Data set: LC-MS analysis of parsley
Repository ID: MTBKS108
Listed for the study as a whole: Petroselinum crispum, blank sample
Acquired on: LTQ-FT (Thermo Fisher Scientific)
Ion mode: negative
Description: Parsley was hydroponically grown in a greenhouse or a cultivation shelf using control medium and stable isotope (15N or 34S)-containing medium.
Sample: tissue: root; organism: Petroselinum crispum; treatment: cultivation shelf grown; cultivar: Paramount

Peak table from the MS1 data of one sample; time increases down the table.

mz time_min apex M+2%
1020.3514 51.05 2.7e4 31
1217.3395 51.05 1.7e4 -
954.3032 51.05 1.4e4 -
977.2728 51.08 1.7e4 -
503.1199 51.08 1.3e4 -
690.9508 51.08 1.3e4 -
473.1092 51.14 5.3e4 -
981.3047 51.14 1.7e4 -
614.1881 51.14 1.7e4 -
690.9651 51.14 1.6e4 -
552.7757 51.14 1.3e4 -
1187.3283 51.18 3.0e4 31
441.1404 51.18 1.6e4 -
733.1985 51.18 1.4e4 -
899.2841 51.21 4.6e4 13
443.1561 51.21 3.6e4 15
520.1311 51.21 2.9e4 -
397.1503 51.21 2.6e4 -
679.3014 51.21 2.6e4 -
803.2410 51.21 2.3e4 -
1349.4551 51.21 1.8e4 52
459.1508 51.21 1.7e4 -
504.1363 51.21 1.4e4 -
133.8462 51.21 1.3e4 -
457.1353 51.24 4.1e4 -
599.1986 51.24 3.4e4 -
1133.5419 51.24 2.2e4 -
614.2036 51.24 1.8e4 -
690.9780 51.24 1.4e4 -
737.2067 51.24 1.4e4 -
552.7853 51.24 1.4e4 -
732.2143 51.27 7.1e4 -
915.2786 51.27 3.6e4 -
815.1489 51.27 3.2e4 -
951.2933 51.27 1.3e4 -
583.1670 51.30 7.1e4 -
539.1772 51.30 2.1e4 -
711.1778 51.33 2.3e4 -
855.1999 51.36 2.7e4 -
770.2813 51.43 1.9e4 -
845.2153 51.46 2.6e4 -
657.2395 51.46 1.6e4 -
661.2709 51.46 1.6e4 -
814.3010 51.46 1.4e4 -
584.2648 51.46 1.4e4 -
518.0764 51.50 7.3e4 4
575.2713 51.50 1.8e4 -
577.1235 51.53 4.4e4 -
867.2917 51.56 1.8e4 -
639.2078 51.56 1.4e4 -
549.1615 51.60 2.5e4 -
713.2662 51.60 1.6e4 -
629.2450 51.60 1.3e4 -
743.2190 51.63 3.4e4 -
708.2920 51.63 3.1e4 -
507.0815 51.63 1.5e4 -
979.3099 51.67 4.6e4 -
933.3035 51.67 2.0e4 19
697.2133 51.67 1.7e4 -
487.2549 51.70 1.5e4 -
560.1620 51.74 4.2e4 -
577.2141 51.74 2.2e4 -
691.1510 51.77 5.3e4 -
497.1665 51.77 2.7e4 -
626.2086 51.77 2.0e4 -
469.2290 51.77 1.6e4 -
722.3071 51.77 1.6e4 -
533.1432 51.77 1.4e4 -
685.3801 51.81 2.9e4 -
727.2238 51.81 1.7e4 -
692.2963 51.88 2.4e4 -
664.3014 51.88 1.6e4 -
777.1882 51.91 1.5e4 -
535.2395 51.99 5.1e4 -
879.2714 51.99 3.6e4 12
740.2702 51.99 1.7e4 -
509.2394 51.99 1.5e4 -
555.2448 51.99 1.3e4 -
694.3120 52.02 2.2e4 -
883.3219 52.05 1.4e4 -
557.1301 52.09 6.2e4 4
623.1618 52.12 1.9e4 -
649.1772 52.16 7.0e4 -
901.3331 52.16 4.9e4 7
579.3023 52.16 3.1e4 -
855.3282 52.16 3.1e4 -
577.2140 52.16 1.9e4 -
563.2709 52.16 1.7e4 -
655.2237 52.22 1.3e4 -
887.3159 52.26 3.8e4 9
709.1622 52.29 1.4e4 -
771.2509 52.29 1.3e4 -
413.1452 52.32 7.2e4 -
771.2143 52.32 2.7e4 11
527.2435 52.36 2.9e4 -
649.1983 52.36 1.6e4 -
853.1869 52.36 1.4e4 -
825.1884 52.39 2.8e4 -
937.3136 52.43 3.4e4 -
708.2917 52.43 2.4e4 -
583.1670 52.43 1.5e4 -
577.2868 52.47 4.4e4 -
607.2034 52.47 1.6e4 -
747.2143 52.47 1.4e4 -
495.1870 52.50 1.6e4 -
1185.3838 52.54 3.2e4 27
695.1825 52.58 2.5e4 -
715.1875 52.62 6.4e4 7
601.2140 52.62 2.5e4 -
685.3799 52.66 3.8e4 8
938.3172 52.66 1.7e4 -
855.3276 52.70 3.8e4 8
782.3286 52.70 1.7e4 -
847.2304 52.73 5.9e4 -
645.1824 52.73 1.6e4 -
833.2512 52.73 1.6e4 -
181.0716 52.73 1.3e4 -
741.2399 52.77 1.9e4 -
639.2505 52.77 1.8e4 -
427.1609 52.81 6.1e4 -
943.3089 52.81 5.2e4 16
471.1507 52.81 2.9e4 -
534.1464 52.81 2.1e4 -
851.3134 52.81 2.0e4 -
1163.5512 52.81 1.9e4 25
599.1981 52.81 1.8e4 -
473.1663 52.85 5.5e4 -
1117.5445 52.85 2.1e4 22
683.2421 52.85 1.9e4 8
653.2293 52.85 1.6e4 -
677.2858 52.85 1.5e4 -
600.1937 52.85 1.4e4 -
493.2290 52.89 3.0e4 -
685.2580 52.93 1.8e4 -
564.2383 53.01 2.1e4 -
641.1874 53.01 1.6e4 -
707.3492 53.05 3.5e4 -
541.0988 53.05 3.2e4 -
755.2190 53.05 2.5e4 -
719.2187 53.05 1.3e4 -
573.2552 53.09 6.2e4 -
527.2501 53.09 3.3e4 -
485.2392 53.09 2.0e4 -
590.2455 53.13 1.5e4 -
663.1232 53.21 4.5e4 6
868.3292 53.21 2.3e4 -
771.3808 53.28 1.8e4 -
633.1461 53.31 4.6e4 -
694.3122 53.31 4.4e4 -
181.0714 53.31 1.4e4 -
917.2505 53.35 2.9e4 10
963.2562 53.35 2.0e4 14
901.3330 53.39 6.3e4 9
537.0920 53.39 2.5e4 -
866.4020 53.39 2.5e4 -
935.2979 53.39 2.1e4 -
499.2184 53.47 3.4e4 -
685.3801 53.47 2.3e4 -
493.2290 53.47 1.8e4 -
511.1393 53.47 1.6e4 -
743.2190 53.50 4.3e4 12
585.1822 53.50 3.2e4 -
667.2475 53.50 2.5e4 10
1115.3773 53.50 1.3e4 22
683.1976 53.62 2.2e4 -
713.1932 53.62 2.0e4 -
569.2452 53.71 1.8e4 -
740.3179 53.74 1.4e4 -
960.3757 53.78 1.4e4 -
614.1655 53.78 1.3e4 -
855.3283 53.81 7.0e4 -
1251.5662 53.81 1.7e4 -
1118.4809 53.81 1.6e4 -
690.9337 53.81 1.4e4 -
1201.5041 53.81 1.4e4 -
1153.5217 53.85 5.5e4 34
562.9550 53.85 3.7e4 -
964.8357 53.85 3.5e4 -
562.0762 53.85 3.4e4 -
519.2146 53.85 3.4e4 -
962.2572 53.85 3.2e4 -
1120.6300 53.85 3.2e4 -
612.6513 53.85 3.2e4 -
750.2105 53.85 3.2e4 -
1149.0429 53.85 3.1e4 -
959.6928 53.85 3.0e4 -
967.4282 53.85 2.9e4 -
677.0251 53.85 2.8e4 -
1491.0685 53.85 2.8e4 -
1135.5347 53.85 2.8e4 -
561.2003 53.85 2.7e4 -
614.1776 53.85 2.6e4 -
747.0973 53.85 2.6e4 -
1124.1286 53.85 2.6e4 -
1127.6490 53.85 2.6e4 -
748.6507 53.85 2.5e4 -
1122.3765 53.85 2.4e4 -
481.1374 53.85 2.3e4 -
690.9485 53.85 2.3e4 -
552.7619 53.85 2.2e4 -
